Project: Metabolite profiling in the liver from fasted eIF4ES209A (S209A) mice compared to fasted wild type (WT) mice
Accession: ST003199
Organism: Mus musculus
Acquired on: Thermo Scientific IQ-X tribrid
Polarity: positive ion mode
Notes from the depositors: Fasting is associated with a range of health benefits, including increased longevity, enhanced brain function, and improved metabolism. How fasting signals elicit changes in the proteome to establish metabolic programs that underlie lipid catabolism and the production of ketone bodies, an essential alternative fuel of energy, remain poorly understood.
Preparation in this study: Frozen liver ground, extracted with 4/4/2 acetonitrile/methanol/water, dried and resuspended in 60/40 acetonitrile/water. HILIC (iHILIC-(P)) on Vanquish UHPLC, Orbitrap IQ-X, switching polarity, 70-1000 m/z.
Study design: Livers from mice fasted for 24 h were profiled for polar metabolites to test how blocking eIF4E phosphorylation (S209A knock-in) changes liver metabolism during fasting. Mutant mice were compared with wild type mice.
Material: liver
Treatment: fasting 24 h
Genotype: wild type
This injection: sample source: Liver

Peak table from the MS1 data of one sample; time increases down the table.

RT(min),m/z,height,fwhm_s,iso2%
5.38,186.160,7.7e4,9,-
5.38,317.111,7.3e4,6,-
5.38,783.572,4.8e4,31,-
5.38,145.119,4.7e4,6,-
5.38,287.117,4.7e4,14,-
5.38,74.060,4.2e4,17,-
5.38,199.064,4.2e4,12,-
5.38,412.129,4.1e4,17,-
5.38,171.077,4.0e4,46,-
5.38,258.182,3.6e4,14,-
5.38,359.229,3.5e4,9,-
5.40,248.161,5.1e5,12,-
5.40,144.618,1.7e5,8,-
5.40,156.077,1.7e5,14,-
5.40,311.183,1.6e5,8,-
5.40,288.228,1.5e5,9,-
5.40,214.100,1.1e5,18,-
5.40,406.209,9.1e4,8,-
5.40,194.048,8.9e4,17,-
5.40,333.169,8.9e4,11,-
5.40,251.139,8.2e4,9,-
5.40,224.151,7.7e4,28,-
5.40,260.053,5.2e4,11,-
5.40,502.298,4.6e4,6,-
5.40,306.119,4.5e4,12,-
5.40,152.071,3.9e4,20,-
5.40,155.118,3.6e4,8,-
5.43,203.139,3.5e5,9,-
5.43,130.061,1.9e5,9,-
5.43,365.229,1.6e5,9,-
5.43,230.150,1.0e5,9,-
5.43,248.182,7.8e4,9,-
5.43,373.245,6.1e4,8,-
5.43,248.113,5.5e4,11,-
5.43,283.177,5.2e4,8,-
5.43,411.180,5.0e4,6,-
5.43,330.204,4.0e4,61,-
5.43,252.049,3.7e4,19,-
5.46,249.147,4.1e5,14,-
5.46,301.151,4.1e5,11,-
5.46,146.980,2.3e5,15,-
5.46,185.627,1.8e5,34,-
5.46,175.108,1.6e5,12,-
5.46,392.149,1.5e5,12,-
5.46,367.151,1.4e5,12,-
5.46,100.112,1.4e5,52,-
5.46,212.105,1.2e5,15,-
5.46,301.133,8.4e4,9,-
5.46,194.118,7.2e4,25,-
5.46,110.071,6.5e4,25,-
5.46,121.966,6.4e4,18,-
5.46,85.029,6.2e4,6,-
5.46,247.125,6.0e4,9,-
5.46,249.180,5.9e4,9,-
5.46,445.165,4.5e4,11,-
5.46,123.079,3.6e4,43,-
5.48,190.108,3.5e5,49,-
5.48,165.114,3.2e5,73,-
5.48,226.180,3.1e5,20,-
5.48,222.097,2.5e5,14,-
5.48,213.124,2.4e5,32,-
5.48,207.124,2.4e5,38,-
5.48,324.149,1.6e5,17,-
5.48,244.079,1.5e5,12,-
5.48,112.087,1.5e5,38,-
5.48,257.125,1.5e5,12,-
5.48,248.125,1.4e5,8,-
5.48,255.091,1.3e5,28,-
5.48,169.097,1.1e5,70,-
5.48,99.055,1.0e5,23,-
5.48,166.098,9.8e4,43,-
5.48,289.177,8.3e4,37,-
5.48,233.915,7.5e4,11,-
5.48,235.913,6.1e4,9,-
5.48,124.059,5.8e4,40,-
5.48,103.956,5.7e4,14,-
5.48,232.119,4.9e4,18,-
5.48,97.040,4.7e4,28,-
5.48,294.155,4.4e4,17,-
5.48,236.073,4.2e4,11,-
5.51,609.271,4.1e5,11,9
5.51,224.113,3.1e5,11,-
5.51,145.097,2.8e5,9,-
5.51,174.124,2.2e5,11,-
5.51,326.127,2.2e5,9,-
5.51,348.202,1.5e5,11,-
5.51,174.113,1.4e5,9,-
5.51,335.145,1.1e5,8,-
5.51,205.109,9.4e4,9,-
5.51,146.060,8.9e4,11,-
5.51,219.077,7.7e4,9,-
5.51,172.153,7.5e4,72,-
5.51,416.186,7.2e4,8,-
5.51,132.081,6.8e4,8,-
5.51,175.087,6.8e4,11,-
5.51,426.188,6.4e4,6,-
5.51,270.145,5.8e4,15,-
5.51,473.178,5.7e4,6,-
5.51,307.035,5.3e4,14,-
5.51,88.039,3.7e4,8,-
5.51,290.143,3.6e4,11,-
5.53,138.047,3.7e5,9,-
5.53,221.092,1.5e5,9,-
5.53,157.076,1.4e5,9,-
5.53,483.249,8.8e4,8,-
5.53,245.150,8.5e4,8,-
5.53,231.098,7.2e4,9,-
5.53,373.119,5.0e4,8,-
5.56,162.113,4.9e5,9,-
5.56,258.109,2.0e5,12,-
5.56,227.114,1.7e5,9,-
5.56,346.187,1.3e5,15,-
5.56,138.070,1.2e5,6,-
5.56,158.084,1.0e5,9,-
5.56,206.095,9.2e4,11,-
5.56,701.224,6.9e4,9,-
5.56,249.108,4.1e4,9,-
5.56,219.134,3.6e4,14,-
5.58,275.103,4.9e5,6,-
5.58,130.050,4.8e5,11,-
5.58,94.065,4.6e5,6,-
5.58,143.082,2.9e5,9,-
5.58,93.057,2.5e5,8,-
5.58,255.134,2.2e5,9,-
5.58,84.044,1.7e5,9,-
5.58,213.028,1.6e5,8,-
5.58,126.066,1.4e5,15,-
5.58,519.116,1.4e5,12,-
5.58,231.113,1.3e5,6,-
5.58,406.183,1.3e5,11,-
5.58,640.403,1.2e5,12,-
5.58,308.161,9.6e4,9,-
5.58,326.085,9.3e4,9,-
5.58,329.219,8.9e4,8,-
5.58,334.186,8.5e4,6,-
5.58,365.156,8.3e4,6,-
5.58,535.090,6.8e4,11,-
5.58,328.144,6.5e4,8,-
5.58,120.044,6.1e4,9,-
5.58,321.112,6.0e4,8,-
5.58,379.162,5.7e4,6,-
5.58,350.102,5.5e4,14,-
5.58,344.147,5.5e4,11,-
5.58,137.629,4.8e4,8,-
5.58,116.143,4.2e4,31,-
5.58,138.482,4.0e4,9,-
5.58,453.144,3.9e4,9,-
5.58,196.108,3.8e4,11,-
5.61,104.107,1.2e5,29,-
5.61,706.163,7.2e4,8,-
5.61,384.098,5.8e4,12,-
5.61,199.069,4.4e4,8,-
5.61,266.075,4.0e4,9,-
5.64,138.062,4.0e5,14,51
5.64,487.179,3.7e5,8,-
5.64,455.181,2.0e5,11,-
5.64,324.130,4.3e4,11,-
5.66,173.092,4.4e5,11,-
5.66,362.218,1.7e5,9,-
5.66,295.129,1.6e5,9,-
5.66,257.114,1.2e5,9,-
5.66,203.085,8.3e4,9,-
5.66,615.318,7.2e4,11,-
5.66,376.197,6.4e4,14,-
5.66,278.135,5.8e4,6,-
5.66,275.124,5.6e4,12,-
5.66,138.067,5.0e4,15,-
5.66,178.086,3.7e4,6,-
5.69,223.108,2.7e5,9,-
5.69,228.171,2.5e5,9,-
5.69,104.065,1.7e5,9,-
5.69,358.187,1.1e5,9,-
5.69,391.129,9.8e4,8,-
5.69,410.111,9.7e4,9,-
5.69,599.217,8.4e4,9,-
5.69,203.049,7.4e4,8,-
5.69,613.302,5.0e4,8,-
5.69,386.100,4.2e4,8,-
5.69,426.085,3.6e4,8,-
5.71,205.119,4.8e5,9,-
5.71,105.068,2.2e5,11,-
5.71,275.160,1.9e5,8,-
5.71,173.081,1.7e5,9,-
5.71,246.091,1.6e5,12,26
5.71,305.121,1.5e5,8,-
5.71,292.122,1.5e5,9,-
5.71,431.251,8.4e4,9,-
5.71,211.119,8.4e4,8,-
5.71,362.103,8.3e4,9,-
5.71,210.043,8.3e4,14,-
5.71,391.172,7.8e4,8,-
5.71,250.094,5.8e4,14,-
5.71,392.192,5.8e4,6,-
5.71,575.206,5.6e4,6,-
5.71,351.160,5.2e4,6,-
5.71,310.177,5.2e4,32,-
5.71,336.148,4.9e4,18,-
5.71,318.155,4.4e4,11,-
5.71,113.035,4.4e4,14,-
5.71,290.088,4.2e4,8,-
5.71,103.792,4.2e4,8,-
5.71,343.108,3.9e4,6,-
5.74,240.096,3.0e5,9,-
5.74,256.070,1.3e5,9,-
5.74,429.202,1.1e5,9,-
5.74,197.092,9.6e4,8,-
5.74,129.066,8.7e4,64,-
5.74,207.098,7.3e4,11,-
5.74,141.066,7.1e4,12,-
5.74,104.350,4.0e4,8,-
5.74,282.083,4.0e4,6,-
5.74,398.114,3.9e4,6,-
5.76,147.077,3.0e5,12,-
5.76,201.087,1.2e5,11,-
5.76,243.098,1.1e5,9,-
5.76,114.066,1.1e5,53,-
5.76,208.106,4.9e4,8,-
5.79,186.124,5.5e5,11,-
5.79,152.057,5.1e5,8,-
5.79,159.113,4.6e5,11,-
5.79,292.176,2.7e5,9,-
5.79,212.105,1.6e5,23,-
5.79,323.145,1.4e5,11,-
5.79,76.043,1.3e5,9,-
5.79,238.075,1.2e5,8,-
5.79,142.086,1.2e5,11,-
5.79,76.045,1.1e5,8,-
5.79,204.098,8.9e4,9,-
5.79,188.092,8.7e4,9,-
5.79,244.118,7.6e4,11,-
5.79,232.112,6.4e4,8,-
5.79,123.092,6.3e4,8,-
5.79,414.191,5.8e4,12,-
5.79,345.176,5.5e4,8,-
5.79,98.096,5.3e4,14,-
5.79,270.110,4.9e4,12,-
5.79,390.081,4.3e4,15,-
5.79,455.218,3.6e4,8,-
5.81,122.081,5.9e5,21,-
5.81,203.103,5.6e5,11,-
5.81,129.102,5.4e5,8,-
5.81,278.613,4.8e5,8,-
5.81,136.062,4.5e5,32,-
5.81,329.146,4.2e5,6,-
5.81,186.076,3.5e5,11,-
5.81,300.075,3.2e5,9,-
5.81,222.098,2.6e5,15,-
5.81,713.067,2.2e5,17,-
5.81,715.064,2.0e5,15,-
5.81,239.139,1.8e5,12,-
5.81,373.119,1.7e5,11,-
5.81,126.055,1.3e5,14,-
5.81,168.066,1.2e5,29,-
5.81,248.124,1.2e5,9,-
5.81,228.054,1.1e5,12,-
5.81,74.024,1.0e5,8,-
5.81,192.087,9.4e4,8,-
5.81,709.073,8.8e4,15,-
5.81,184.073,8.5e4,21,-
5.81,365.208,8.4e4,23,-
5.81,177.044,8.4e4,11,-
5.81,126.022,8.1e4,8,-
5.81,382.228,7.9e4,12,-
5.81,144.066,7.6e4,20,-
5.81,120.081,7.3e4,60,-
5.81,178.108,6.6e4,6,-
5.81,257.150,6.6e4,32,-
5.81,195.088,6.4e4,29,-
5.81,179.041,6.1e4,14,-
5.81,187.072,5.9e4,12,-
5.81,338.051,5.7e4,15,-
5.81,158.129,5.6e4,12,-
5.81,340.048,5.5e4,14,-
5.81,254.114,5.4e4,6,-
5.81,383.219,5.2e4,23,-
5.81,310.202,5.0e4,38,-
5.81,200.128,4.4e4,9,-
5.81,351.128,4.1e4,6,-
5.81,127.073,3.9e4,27,-
5.81,83.042,3.9e4,6,-
5.84,260.150,2.2e5,9,-
5.84,212.107,2.1e5,20,-
5.84,167.070,1.6e5,9,-
5.84,164.057,1.5e5,11,-
5.84,315.014,1.3e5,8,-
5.84,717.061,1.2e5,14,-
5.84,166.081,8.5e4,6,-
5.84,188.055,8.3e4,12,-
5.84,465.166,7.0e4,11,-
5.84,182.067,6.9e4,11,-
5.84,228.123,5.9e4,18,-
5.84,265.111,4.5e4,11,-
5.84,377.161,4.3e4,12,-
5.84,165.065,3.9e4,9,-
5.84,134.081,3.7e4,17,-
5.86,276.145,2.7e5,9,-
5.86,219.098,1.9e5,9,-
5.86,145.097,1.1e5,18,-
5.86,258.134,6.8e4,8,-
5.86,281.055,6.1e4,8,-
5.86,260.113,6.1e4,11,-
5.86,272.080,5.0e4,9,-
5.89,84.081,4.8e5,5,-
5.89,118.090,3.3e5,15,-
5.89,278.124,2.7e5,14,-
5.89,118.081,2.6e5,14,-
5.89,288.145,1.9e5,9,-
5.89,118.080,1.3e5,11,-
5.89,155.043,1.3e5,8,-
5.89,322.187,1.1e5,11,-
5.89,212.080,7.7e4,20,-
5.89,441.140,7.5e4,6,-
5.89,500.297,6.7e4,11,-
5.89,719.059,5.3e4,12,-
5.89,320.153,3.9e4,9,-
5.89,116.047,3.8e4,8,-
5.91,194.102,1.8e5,11,-
5.91,711.070,1.7e5,15,-
5.91,217.155,1.6e5,11,-
5.91,188.103,1.3e5,12,-
5.91,289.140,9.6e4,8,-
5.91,134.058,6.6e4,8,-
5.91,379.154,6.4e4,6,-
5.91,357.166,4.8e4,9,-
5.91,73.078,4.7e4,8,-
5.91,148.061,4.3e4,15,-
5.91,383.131,4.2e4,9,-
5.94,386.203,5.9e5,8,-
5.94,200.122,5.7e5,9,-
5.94,368.095,4.1e5,9,-
5.94,144.102,2.9e5,11,-
5.94,353.156,2.0e5,8,-
5.94,212.084,2.0e5,20,-
5.94,177.076,1.7e5,8,-
5.94,286.150,1.6e5,8,-
5.94,130.081,1.5e5,6,-
5.94,250.129,1.3e5,8,-
5.94,183.044,1.3e5,12,-
5.94,232.118,1.3e5,9,-
5.94,290.106,1.2e5,9,-
5.94,294.155,9.1e4,9,-
5.94,141.048,8.6e4,9,-
5.94,307.079,8.2e4,8,-
5.94,85.028,7.9e4,8,-
5.94,212.111,7.7e4,20,-
5.94,80.050,6.3e4,14,-
5.94,185.038,5.1e4,12,-
5.96,358.187,5.1e5,9,-
5.96,291.105,4.8e5,8,-
5.96,341.175,3.6e5,8,-
5.96,196.097,2.5e5,8,-
5.96,375.163,2.0e5,8,-
5.96,397.165,1.6e5,8,-
5.96,119.016,1.5e5,8,-
5.96,398.203,9.8e4,8,-
5.96,160.133,9.1e4,9,-
5.96,294.182,8.5e4,9,-
5.96,72.084,8.1e4,6,-
5.96,254.081,7.9e4,14,-
5.96,372.187,7.3e4,8,-
5.96,118.096,5.1e4,11,-
5.96,212.077,4.5e4,12,-
5.96,263.095,4.1e4,9,-
5.99,203.139,5.6e5,9,-
5.99,230.140,3.5e5,21,-
5.99,414.163,2.8e5,6,-
5.99,405.170,1.4e5,8,-
5.99,445.162,1.1e5,6,-
5.99,154.134,1.1e5,9,-
5.99,402.162,7.6e4,6,-
5.99,182.045,6.4e4,6,-
5.99,328.139,5.7e4,6,-
5.99,140.038,5.0e4,6,-
5.99,186.113,4.4e4,6,-
5.99,87.044,3.9e4,6,-
5.99,208.101,3.7e4,17,-
5.99,259.129,3.6e4,8,-
5.99,331.213,3.6e4,12,-
6.01,200.140,3.5e5,9,-
6.01,487.215,3.2e5,9,-
6.01,266.124,3.2e5,9,-
6.01,173.129,1.6e5,9,-
6.01,262.165,1.2e5,8,-
6.01,259.100,9.8e4,8,-
6.01,332.117,9.6e4,6,-
6.01,219.134,8.7e4,8,-
6.01,300.278,5.4e4,22,-
6.01,260.106,4.7e4,8,-
6.01,246.134,4.7e4,12,-
6.01,97.076,4.6e4,11,-
6.04,172.108,2.8e5,8,-
6.04,307.065,2.8e5,9,-
6.04,382.172,2.6e5,9,-
6.04,95.060,2.1e5,70,-
6.04,288.192,1.9e5,9,-
6.04,234.134,1.4e5,8,-
6.04,852.180,1.3e5,9,-
6.04,104.107,1.0e5,40,-
6.04,435.201,1.0e5,8,-
6.04,323.039,1.0e5,9,-
